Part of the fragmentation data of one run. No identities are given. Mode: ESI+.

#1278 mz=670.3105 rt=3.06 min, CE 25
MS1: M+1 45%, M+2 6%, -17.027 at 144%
(121.0764,51) / (129.9676,54) / (267.9502,57) / (399.8229,53) / (597.2223,95) / (653.2766,100)

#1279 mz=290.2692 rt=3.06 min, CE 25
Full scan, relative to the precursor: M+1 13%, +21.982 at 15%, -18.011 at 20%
(79.0417,6) / (90.9773,6) / (242.2473,15) / (253.2730,6) / (271.2554,6) / (290.2677,100)

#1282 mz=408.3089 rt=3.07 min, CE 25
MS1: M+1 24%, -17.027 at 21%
(81.0191,100) / (118.9160,83) / (147.9001,86) / (218.1246,88)

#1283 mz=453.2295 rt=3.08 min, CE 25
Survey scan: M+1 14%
(84.0544,5) / (102.1283,100) / (137.8791,4) / (159.1304,4) / (261.0972,5) / (316.8687,6)

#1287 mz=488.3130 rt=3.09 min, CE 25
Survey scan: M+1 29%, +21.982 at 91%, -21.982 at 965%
(176.9925,28) / (243.7312,9) / (271.8029,10) / (445.2704,100)

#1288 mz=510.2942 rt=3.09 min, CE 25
(86.0972,2) / (91.1148,1) / (104.1076,100) / (124.9996,2) / (167.9799,11) / (184.0735,9) / (449.2417,16) / (510.2923,14)

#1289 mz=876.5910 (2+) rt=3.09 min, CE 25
(77.6212,6) / (85.2485,5) / (89.0604,20) / (97.4779,11) / (97.4845,26) / (133.0865,18) / (227.2004,100) / (230.4153,7) / (259.9726,7) / (267.7260,6) / (355.0610,7) / (1139.2277,7)

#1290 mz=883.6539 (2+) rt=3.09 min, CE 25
(87.0442,30) / (97.4795,34) / (115.0756,32) / (117.0915,82) / (120.5984,26) / (172.5877,25) / (190.1386,24) / (202.5538,27) / (233.1744,25) / (320.8340,25) / (580.7381,100) / (689.5799,24) / (902.8788,24) / (953.2152,29)

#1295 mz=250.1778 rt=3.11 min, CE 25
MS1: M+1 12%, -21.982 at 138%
(250.1404,2) / (250.1506,2) / (250.1779,100) / (250.2192,3)

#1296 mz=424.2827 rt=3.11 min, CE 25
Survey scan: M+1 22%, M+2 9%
(96.9930,100) / (132.0631,40) / (137.8333,43) / (155.0165,44) / (295.9049,43) / (382.7397,51)

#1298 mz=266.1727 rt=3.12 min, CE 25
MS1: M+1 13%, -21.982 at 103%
(266.1490,4) / (266.1728,100) / (266.2155,3) / (266.2477,7)

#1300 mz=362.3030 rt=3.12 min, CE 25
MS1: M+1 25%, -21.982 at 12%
(84.0638,2) / (253.8702,2) / (356.9198,2) / (362.3033,100)

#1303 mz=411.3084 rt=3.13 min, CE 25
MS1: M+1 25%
(86.0341,3) / (143.9352,2) / (411.3082,100)

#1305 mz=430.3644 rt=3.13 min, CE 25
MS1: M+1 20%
(148.8487,40) / (174.1493,100) / (193.0866,40) / (220.9406,42) / (250.1492,37) / (340.2459,37)

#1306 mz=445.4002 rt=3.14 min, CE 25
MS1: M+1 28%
(135.1352,79) / (291.1924,87) / (337.9974,100) / (405.7654,95) / (423.0374,95)

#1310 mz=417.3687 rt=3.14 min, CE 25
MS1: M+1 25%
(90.1243,56) / (98.0977,45) / (119.0857,87) / (120.0892,100) / (265.2355,60) / (362.1018,53)

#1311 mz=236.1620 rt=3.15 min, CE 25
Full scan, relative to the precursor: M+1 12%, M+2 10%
(124.0397,4) / (127.8487,3) / (213.1719,3) / (236.1625,100)

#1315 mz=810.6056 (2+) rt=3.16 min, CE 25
(81.0705,11) / (87.0448,33) / (97.4841,14) / (99.0811,20) / (101.0967,18) / (108.0864,30) / (108.5878,11) / (115.0757,48) / (117.0915,100) / (133.0860,14) / (157.1224,18) / (175.1328,69) / (215.1648,16) / (227.2004,58) / (233.1747,31) / (234.1808,10) / (379.0607,10) / (973.6591,10)

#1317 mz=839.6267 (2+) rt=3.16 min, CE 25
(87.0448,34) / (89.1441,9) / (97.4825,13) / (99.0809,26) / (101.0964,15) / (108.0863,27) / (115.0758,44) / (117.0914,100) / (157.1224,17) / (175.1328,47) / (184.0725,10) / (233.1750,32) / (276.2633,9) / (308.4831,9) / (511.0784,9) / (666.9984,10) / (923.4225,9) / (934.7876,10)

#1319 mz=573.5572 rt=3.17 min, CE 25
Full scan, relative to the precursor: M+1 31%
(136.9290,3) / (206.7839,3) / (256.2633,100) / (358.8585,4)

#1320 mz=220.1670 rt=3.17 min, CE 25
(90.9772,35) / (149.0194,15) / (164.9865,15) / (189.1705,15) / (200.2081,17) / (220.1701,100)

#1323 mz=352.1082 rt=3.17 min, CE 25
(97.4809,9) / (102.1283,100) / (102.1923,5) / (142.1593,6)

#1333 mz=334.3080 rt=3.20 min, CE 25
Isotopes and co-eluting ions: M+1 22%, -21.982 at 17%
(87.1459,80) / (104.2025,80) / (109.7882,85) / (117.8866,100) / (118.6074,82) / (234.8077,81) / (299.3609,87)

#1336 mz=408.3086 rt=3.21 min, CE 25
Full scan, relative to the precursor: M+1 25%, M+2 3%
(81.0192,97) / (85.9320,12) / (94.0270,36) / (108.0426,15) / (118.9969,12) / (122.0585,14) / (150.0897,15) / (178.1204,20) / (192.1360,18) / (206.1524,21) / (221.1751,38) / (250.1776,100) / (266.1733,22) / (270.2747,12)

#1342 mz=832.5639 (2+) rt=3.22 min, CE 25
(87.0448,11) / (89.0604,24) / (97.4809,18) / (117.5386,5) / (133.0862,19) / (184.0732,9) / (227.2008,100) / (317.2246,6) / (324.9330,6) / (438.9515,6) / (671.7092,6)

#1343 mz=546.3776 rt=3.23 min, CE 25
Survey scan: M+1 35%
(240.1223,8) / (363.7436,7) / (411.5067,6) / (434.2535,10) / (486.3556,10) / (546.3781,100)

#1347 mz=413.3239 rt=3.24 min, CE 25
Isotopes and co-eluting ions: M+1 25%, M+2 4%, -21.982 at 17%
(413.2091,1) / (413.3240,100) / (413.4376,1)

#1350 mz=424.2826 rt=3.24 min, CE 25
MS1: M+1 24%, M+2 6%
(79.8146,49) / (84.4289,48) / (92.8443,56) / (97.4825,100) / (148.7695,50)

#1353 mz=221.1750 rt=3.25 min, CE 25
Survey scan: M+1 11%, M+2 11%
(81.0194,18) / (90.9772,100) / (94.0269,18) / (95.0868,7) / (109.1015,7) / (161.0958,8) / (161.1320,6)

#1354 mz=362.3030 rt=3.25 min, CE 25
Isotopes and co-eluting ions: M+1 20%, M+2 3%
(173.0254,4) / (239.2057,5) / (262.2439,5) / (316.0536,5) / (362.3028,100)

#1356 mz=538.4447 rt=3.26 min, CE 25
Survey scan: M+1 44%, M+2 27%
(104.1074,8) / (184.0744,6) / (348.0139,4) / (351.3248,9) / (377.3387,11) / (416.1884,5) / (417.3705,14) / (491.4439,40) / (538.4451,100)

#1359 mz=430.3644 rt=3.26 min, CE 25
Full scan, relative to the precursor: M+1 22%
(78.7715,31) / (97.4824,100) / (115.6513,36) / (137.8109,32) / (338.7989,30) / (389.2245,37)

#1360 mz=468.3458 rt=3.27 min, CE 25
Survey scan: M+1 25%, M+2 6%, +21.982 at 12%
(88.9456,72) / (127.0257,69) / (283.1760,99) / (360.4185,100) / (363.3410,83)

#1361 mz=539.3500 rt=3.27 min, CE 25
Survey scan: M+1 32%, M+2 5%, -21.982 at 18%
(418.3719,3) / (492.4445,9) / (539.3474,100)

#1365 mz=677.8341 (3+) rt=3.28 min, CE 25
(94.4086,6) / (97.4841,21) / (107.7637,4) / (115.0760,5) / (117.0912,13) / (157.1228,6) / (175.1328,7) / (184.0733,100) / (227.2018,6) / (261.5869,6) / (338.3321,5) / (348.2480,6) / (587.9185,6) / (650.5499,7) / (981.7999,6) / (1764.7360,7) / (2024.9172,6) / (2029.6630,7)

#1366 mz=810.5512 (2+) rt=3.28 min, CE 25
(78.5957,5) / (80.8347,5) / (87.0446,6) / (89.0603,21) / (97.4844,7) / (107.4354,6) / (133.0860,20) / (135.8673,6) / (175.1344,8) / (227.2006,100) / (401.7476,5) / (466.3519,6) / (599.6400,5) / (658.6796,5) / (736.3231,5) / (745.9084,6) / (786.0005,6) / (874.8566,6)

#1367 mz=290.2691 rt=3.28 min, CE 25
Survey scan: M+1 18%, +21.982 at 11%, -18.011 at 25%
(90.9771,9) / (242.2475,18) / (269.2122,6) / (290.2685,100)

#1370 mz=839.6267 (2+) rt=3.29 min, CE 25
(87.0449,31) / (97.4842,13) / (99.0810,28) / (101.0967,19) / (108.0864,21) / (115.0759,51) / (117.0914,100) / (137.1070,13) / (157.1228,24) / (159.1387,9) / (166.1273,9) / (173.1169,6) / (175.1330,63) / (233.1752,45) / (291.2191,12) / (522.9141,6) / (744.0789,6) / (980.1667,7)

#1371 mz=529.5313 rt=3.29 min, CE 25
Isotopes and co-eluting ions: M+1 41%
(97.1192,1) / (104.1075,7) / (134.9212,1) / (184.0736,9) / (228.2323,3) / (251.2562,1) / (256.2636,100)

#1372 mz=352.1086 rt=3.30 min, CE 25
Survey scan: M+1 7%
(102.1283,100) / (207.0118,7) / (229.2499,8) / (322.0526,8)

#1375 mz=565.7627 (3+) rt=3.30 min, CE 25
(89.8440,27) / (97.4846,100) / (104.1724,25) / (115.0766,28) / (117.0913,26) / (191.1509,28) / (225.8213,27) / (238.2411,28) / (507.9852,26) / (547.3489,27) / (583.6984,26) / (676.1249,26) / (1149.2384,35) / (1149.5044,29) / (1255.3308,27) / (1301.3005,26) / (1447.5200,30) / (1538.1007,28)

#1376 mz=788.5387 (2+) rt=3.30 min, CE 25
(80.7368,7) / (89.0605,14) / (97.4800,9) / (103.3812,6) / (133.0861,18) / (153.9638,7) / (155.0715,7) / (177.1115,9) / (220.3719,7) / (227.2005,100) / (253.9043,8) / (316.7150,6) / (611.6267,7) / (638.4453,7) / (660.1703,8) / (1014.4266,9) / (1468.2688,7)

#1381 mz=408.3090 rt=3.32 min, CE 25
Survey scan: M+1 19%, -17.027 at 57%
(89.0604,42) / (93.3785,35) / (97.4825,100) / (103.2969,40) / (149.0728,42) / (215.6711,39) / (355.4494,51)

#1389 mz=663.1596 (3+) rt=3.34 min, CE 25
(87.3558,22) / (97.4831,36) / (100.7163,16) / (101.0967,24) / (115.0757,47) / (117.0914,58) / (175.1323,39) / (233.1746,27) / (288.1800,18) / (408.1000,17) / (495.2646,54) / (551.3299,100) / (580.5037,71) / (607.3868,60) / (985.8409,20)

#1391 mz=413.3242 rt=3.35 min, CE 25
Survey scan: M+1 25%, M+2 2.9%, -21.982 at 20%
(137.9758,3) / (149.0744,14) / (212.2374,4) / (213.2405,5) / (227.1999,4) / (228.2048,4) / (265.2490,3) / (336.2889,12) / (413.3230,100)

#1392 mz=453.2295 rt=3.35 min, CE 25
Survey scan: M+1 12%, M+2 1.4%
(85.0958,3) / (102.1283,100)

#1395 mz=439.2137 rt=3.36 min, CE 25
(88.1127,42) / (102.1282,100) / (334.0117,6)

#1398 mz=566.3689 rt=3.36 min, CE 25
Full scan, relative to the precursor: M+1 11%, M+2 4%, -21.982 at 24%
(101.0851,2) / (115.0760,2) / (245.2654,2) / (436.3062,3) / (566.3679,100)

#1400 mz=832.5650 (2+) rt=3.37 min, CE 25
(82.5629,7) / (87.0447,9) / (89.0604,34) / (126.8280,7) / (133.0860,27) / (138.8983,8) / (153.3628,6) / (185.3858,7) / (227.2005,100) / (452.4125,7) / (455.0374,6) / (490.6571,6) / (580.6812,27) / (707.2929,7) / (1465.7816,10)

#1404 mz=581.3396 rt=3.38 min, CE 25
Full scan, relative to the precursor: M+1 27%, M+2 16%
(88.1035,15) / (166.8882,19) / (554.3972,19) / (581.3372,100)

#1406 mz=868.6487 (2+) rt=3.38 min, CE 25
(80.8309,20) / (87.0448,44) / (99.0810,28) / (101.0974,23) / (108.0860,22) / (115.0756,34) / (117.0915,100) / (118.9836,18) / (120.7303,21) / (157.1227,26) / (175.1329,86) / (233.1753,39) / (274.9016,22) / (421.6110,25) / (451.3242,23) / (772.3210,23) / (993.6622,26)

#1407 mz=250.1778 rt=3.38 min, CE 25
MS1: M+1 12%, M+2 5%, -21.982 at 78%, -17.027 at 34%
(109.8474,6) / (250.1777,100)

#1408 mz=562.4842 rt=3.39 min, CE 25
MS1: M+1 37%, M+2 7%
(107.9286,6) / (219.1745,16) / (284.2943,39) / (562.4846,100)

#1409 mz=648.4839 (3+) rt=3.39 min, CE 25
(87.0448,50) / (97.4806,64) / (98.2779,43) / (101.2444,44) / (102.1834,43) / (115.0756,79) / (117.0914,100) / (157.1238,49) / (175.1329,47) / (258.2037,43) / (272.6915,45) / (273.4385,39) / (296.4000,50) / (650.8029,52) / (1509.5565,61)

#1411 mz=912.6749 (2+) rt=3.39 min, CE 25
(87.0447,43) / (97.4816,66) / (108.7672,39) / (115.0758,67) / (117.0912,100) / (149.8041,37) / (165.2598,36) / (175.1326,73) / (233.1741,47) / (338.9294,37) / (580.6417,92) / (580.7332,56) / (1204.8021,36)

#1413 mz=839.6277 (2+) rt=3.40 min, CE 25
(87.0448,33) / (97.0655,10) / (97.4812,8) / (99.0810,28) / (101.0969,20) / (108.0864,24) / (115.0759,62) / (117.0914,100) / (134.5144,8) / (137.1066,13) / (157.1222,26) / (175.1331,75) / (184.0731,9) / (233.1748,40) / (291.2175,15) / (555.4608,8) / (582.2672,8) / (1604.5298,9)

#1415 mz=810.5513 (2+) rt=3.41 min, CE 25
(87.0447,7) / (89.0603,16) / (97.4811,25) / (111.0449,5) / (127.2259,5) / (133.0860,9) / (172.2908,5) / (177.1110,5) / (227.2005,100) / (270.3840,5) / (431.4065,6) / (531.7217,6) / (938.2805,6)

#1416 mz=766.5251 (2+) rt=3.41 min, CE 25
(89.0606,10) / (97.4820,12) / (112.5906,8) / (115.2972,7) / (133.0862,14) / (150.1028,7) / (175.0721,9) / (227.2005,100) / (315.8197,7) / (375.9583,8) / (444.9595,7) / (515.3227,10) / (855.7114,9)

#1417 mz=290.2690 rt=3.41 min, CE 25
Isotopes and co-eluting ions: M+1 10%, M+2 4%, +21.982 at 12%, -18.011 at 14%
(81.8892,5) / (135.8608,5) / (199.9596,5) / (242.2483,14) / (290.2684,100)

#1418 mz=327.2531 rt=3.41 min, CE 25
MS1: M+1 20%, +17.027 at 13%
(81.0703,83) / (83.0861,70) / (89.0603,55) / (127.1118,94) / (133.0868,57) / (162.0632,40) / (203.0331,41) / (298.2691,48) / (327.2511,100)

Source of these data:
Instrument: Thermo Q Exactive Orbitrap
Method: positive ion mode
Run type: pooled QC
This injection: material: Renal cancer cells (RCC4); sample source: Renal cancer cells (RCC4) Factor Value[Ion; chromatography: Reversed phase; ACQUITY UPLC CSH C18 (150 x 2.1mm,1.7um)
Dataset: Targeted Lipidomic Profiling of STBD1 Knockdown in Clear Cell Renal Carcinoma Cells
